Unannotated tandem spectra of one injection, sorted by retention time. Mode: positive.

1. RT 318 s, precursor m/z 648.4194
102.0714 44
113.0649 22
120.0838 13
124.0859 59
133.0907 88
134.0946 28
146.0993 37
155.1049 35
159.1014 13
166.0943 23
168.1105 21
177.1197 100
178.1220 24
180.1091 28
181.1067 13
199.1349 15
303.1838 17
316.1678 13
343.1775 18
435.1880 14
523.2456 13
526.1923 46

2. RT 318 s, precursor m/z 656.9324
102.0730 22
124.0824 13
133.0906 100
144.0827 41
155.1066 14
166.0957 17
168.1135 10
175.1018 11
177.1185 80
180.1065 16
182.0849 10
188.1090 11
210.1234 13
221.1501 15
236.1010 11
265.1781 12
303.1840 11
309.2029 12
329.0707 11
343.1727 15
504.2343 10
655.3652 16

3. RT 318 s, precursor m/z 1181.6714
343.1787 15
344.1819 3
466.2495 3
467.2582 5
591.3411 100
591.4314 3
592.3439 42
593.3474 11
594.3560 3

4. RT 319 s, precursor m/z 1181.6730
343.1787 18
344.1827 5
466.2508 3
467.2604 5
591.3421 100
592.3452 46
593.3489 11
594.3472 2

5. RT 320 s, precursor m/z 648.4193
123.0509 14
124.0827 19
133.0910 55
166.0918 48
177.1151 28
178.1156 14
180.1083 50
188.0955 14
210.1199 14
232.1006 13
303.1780 32
327.2005 13
343.1773 21
462.1482 15
490.1898 13
508.1717 19
509.2007 13
522.2197 19
524.2249 21
526.1912 100
527.1881 21
591.3256 17

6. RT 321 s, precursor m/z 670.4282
102.0713 23
111.0735 6
115.0830 7
124.0858 25
133.0905 100
134.0950 9
137.0605 6
155.1046 11
166.0934 12
173.1304 6
175.1011 10
177.1196 39
178.0929 6
178.1219 9
180.1097 16
199.1315 10
221.1432 14
229.1344 6
301.1512 7
301.1741 7
303.1822 9
343.1793 7

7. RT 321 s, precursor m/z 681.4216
102.0711 18
131.0747 14
133.0912 100
134.0975 15
144.0810 50
155.1046 18
166.0949 41
175.1003 11
177.1178 70
178.1220 12
180.1101 20
188.1088 11
210.1237 12
221.1452 34
222.1458 10
303.1794 10
347.0926 16
348.0955 12
377.0467 21
378.0547 18
540.1852 10
556.2384 14

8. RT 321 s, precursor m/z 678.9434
102.0722 27
124.0854 25
133.0903 100
144.0821 35
155.1056 19
166.0937 36
175.1064 10
177.1188 79
180.1075 19
221.1453 24
259.1310 13
265.1720 13
289.1073 14
303.1754 13
309.1965 11
343.1779 11
347.1635 10
347.1849 11
397.2585 11
553.1980 10
611.3433 10
677.3893 14

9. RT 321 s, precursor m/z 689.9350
124.0828 18
133.0937 100
134.0912 17
144.0833 68
155.1047 20
166.0953 63
175.1027 23
177.1187 70
180.1082 48
188.1095 33
199.1285 17
207.1186 19
210.1235 21
215.1505 17
221.1466 27
225.1319 17
229.1262 17
287.1572 17
301.1626 17
303.1830 33
403.1951 17
431.1937 22

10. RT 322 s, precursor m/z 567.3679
157.0993 25
180.1072 33
185.0966 20
213.1654 12
224.1093 40
242.1203 89
258.1506 16
259.1493 14
270.1905 12
327.2128 94
328.2176 18
329.2189 17
355.2088 100
356.2084 33
357.2146 16
426.2860 30
440.3013 18
454.2791 69
455.2794 18
468.2811 20
539.3751 22
567.3619 21

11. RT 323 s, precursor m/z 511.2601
120.0826 9
124.0813 14
148.0819 12
166.0896 30
180.1072 18
228.1061 12
250.1091 15
251.1255 9
314.1469 69
314.1978 9
315.1517 15
328.1624 13
371.1481 9
385.1508 11
386.1701 33
387.1786 100
388.1839 73
389.1900 16
396.3413 10
414.3475 13
494.2958 11
511.2574 49

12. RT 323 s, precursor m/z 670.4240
102.0691 29
124.0846 31
133.0903 95
134.0996 27
144.0768 31
149.0675 44
155.0762 28
163.0454 28
166.0940 85
173.0924 28
177.0586 30
177.1186 56
180.1097 100
206.0908 28
244.1184 31
305.1258 28
343.2054 32
345.1947 28
351.1558 28
445.1425 28
534.1930 32
546.2739 31

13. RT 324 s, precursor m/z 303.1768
106.0667 9
120.0855 14
121.0666 14
121.0903 10
124.0812 13
125.0812 8
138.0948 9
145.0685 9
149.0622 43
173.0574 8
180.1071 100
181.1106 17
191.0737 52
192.0787 11
216.1111 9
225.0930 11
243.1070 17
245.0731 8
250.1129 10
265.1302 8
285.1187 17
294.1468 10

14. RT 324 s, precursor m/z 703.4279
102.0709 17
124.0820 11
131.0756 12
133.0883 100
144.0789 45
155.1048 17
164.0796 11
166.0916 38
177.1142 62
180.1064 44
221.1407 22
277.1229 24
287.1492 14
301.1230 12
301.1611 11
303.0895 12
303.1751 39
328.1229 16
400.2163 13
402.2114 13
534.1856 15
577.2189 11

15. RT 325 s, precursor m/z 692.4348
102.0706 20
113.0615 22
124.0821 36
133.0888 100
144.0798 16
146.0938 20
155.1018 21
166.0927 17
168.1104 18
177.1155 52
180.1063 79
221.1409 19
227.1002 16
229.1550 20
240.1085 21
303.1782 56
389.2003 19
391.1840 21
429.1806 23
430.1862 18
568.2333 18
690.2989 16

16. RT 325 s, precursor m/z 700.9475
102.0705 24
124.0816 23
133.0879 94
144.0797 17
146.0996 17
155.0983 22
166.0927 30
177.1169 61
180.1057 100
199.1252 18
203.1356 15
221.1424 22
234.1243 16
277.1245 54
303.1771 26
345.1641 15
347.1027 15
393.2400 18
409.1770 16
429.1807 24
431.1920 15
699.3953 28

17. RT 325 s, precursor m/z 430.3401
128.0741 23
133.0680 9
137.0253 7
149.1396 8
161.1341 10
180.1053 17
181.1027 7
193.1229 9
214.1218 7
228.1081 8
238.1251 8
263.1445 11
277.1084 7
284.1394 7
285.1159 7
302.1550 11
303.1584 17
313.1204 8
315.0806 7
414.1595 17
414.2366 9
430.3392 100

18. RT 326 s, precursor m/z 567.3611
123.0474 17
157.0996 37
166.0966 20
180.1040 48
185.0949 41
187.1138 26
211.1467 16
224.1061 33
242.1194 81
258.1497 22
327.2085 96
328.2124 24
344.1418 17
355.2028 100
356.2009 19
403.1431 21
426.2816 31
440.2965 18
454.2735 65
455.2770 21
539.3645 36
567.3610 47

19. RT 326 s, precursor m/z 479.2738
102.0705 59
124.0800 35
133.0876 100
146.0980 24
147.1169 24
151.0767 17
152.0723 23
166.0909 17
169.0987 15
177.1172 24
179.1410 14
180.1052 70
181.1062 20
186.0599 24
206.0876 14
211.1175 18
221.1339 14
225.0926 14
285.1904 15
295.1722 19
303.1690 23
353.1488 14

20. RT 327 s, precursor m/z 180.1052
57.8912 3
97.9678 2
103.0572 4
104.0531 3
105.0618 9
106.0674 22
107.0729 14
108.0834 2
110.8907 2
119.0759 5
120.0832 100
121.0905 63
122.0952 7
134.0993 5
138.0919 2
147.0681 2
162.0930 9
163.0944 5
180.1046 39

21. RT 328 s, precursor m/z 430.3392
120.0825 19
123.0444 23
128.0709 17
137.0636 31
145.1051 22
162.0176 18
164.0740 18
165.0593 19
166.0856 30
180.1045 62
187.1085 19
193.1264 18
194.1254 20
228.1118 26
272.1141 19
285.1283 20
293.2195 20
304.1120 22
414.1601 27
414.2411 19
414.3357 20
430.3345 100

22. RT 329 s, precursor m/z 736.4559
102.0711 34
113.0623 10
124.0824 23
133.0880 100
146.0951 19
149.0624 14
155.1023 31
166.0890 18
177.1144 47
180.1040 39
199.1567 13
221.1425 13
265.1659 15
301.1555 12
303.1784 41
304.1784 10
307.1323 12
367.1695 9
431.1634 10
592.4025 9
593.2145 11
733.2637 9

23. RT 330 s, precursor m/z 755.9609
124.0816 20
131.0700 22
133.0878 100
134.0928 19
141.0529 17
144.0802 40
149.0638 24
155.1006 26
166.0893 63
175.1010 26
177.1154 68
180.1039 42
188.1038 42
199.1229 21
221.1400 26
273.1709 18
303.1715 45
304.1784 18
424.2596 17
430.3321 18
451.1905 17
630.2930 18

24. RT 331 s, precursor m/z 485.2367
152.0730 3
166.0879 10
180.1056 4
282.1183 4
300.1276 3
324.1289 4
342.1392 14
343.1402 4
360.1501 100
361.1544 20
362.1542 3

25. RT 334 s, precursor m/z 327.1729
117.0717 11
123.0471 20
124.0785 13
131.0649 14
133.0690 11
134.0937 11
137.0644 12
147.0666 16
157.1041 10
180.1018 15
184.0715 11
188.1155 14
202.0866 100
203.0931 36
204.1033 13
225.1762 10
228.1059 10
237.1278 11
237.1736 12
249.1215 14
249.1480 11
327.1743 72

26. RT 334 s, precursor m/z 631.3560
180.1046 3
202.0862 15
203.0896 2
327.1732 100
328.1754 24
329.1774 3

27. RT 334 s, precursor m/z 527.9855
102.0693 34
124.0822 41
133.0890 55
144.0795 20
146.0963 22
155.1038 20
166.0883 25
177.1134 65
180.1053 58
239.1027 20
274.1465 16
288.1275 27
359.1116 16
393.2201 16
400.1538 15
402.1601 100
403.1599 39
404.1756 18
405.1672 15
406.1960 15
481.2734 21
525.2835 17

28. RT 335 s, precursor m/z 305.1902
120.0827 12
121.0900 8
162.0929 7
180.1048 100
181.1074 12

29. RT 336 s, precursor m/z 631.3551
133.0656 3
147.0805 5
166.0858 4
180.1023 9
202.0865 13
203.0870 3
231.0721 2
281.1551 5
303.1694 2
327.1718 100
328.1759 24
329.1738 4
343.1731 3
418.2197 2
508.2036 2
629.3135 2

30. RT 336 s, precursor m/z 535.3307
89.0607 10
102.0682 54
111.0738 12
115.0768 8
117.0909 8
124.0808 28
131.0756 8
133.0885 100
134.0924 19
144.0793 10
146.0954 22
155.1017 10
175.0944 9
177.1145 53
178.1154 9
180.1051 26
181.0521 11
221.1345 11
299.1964 8
303.1662 8
406.3042 9
411.1978 10

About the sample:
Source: Homo sapiens
Mass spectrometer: maXis
Study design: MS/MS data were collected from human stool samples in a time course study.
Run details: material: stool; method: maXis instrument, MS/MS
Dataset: Human Stool Study from Human Stool
Keywords: Human, Time Course, Stool
MassIVE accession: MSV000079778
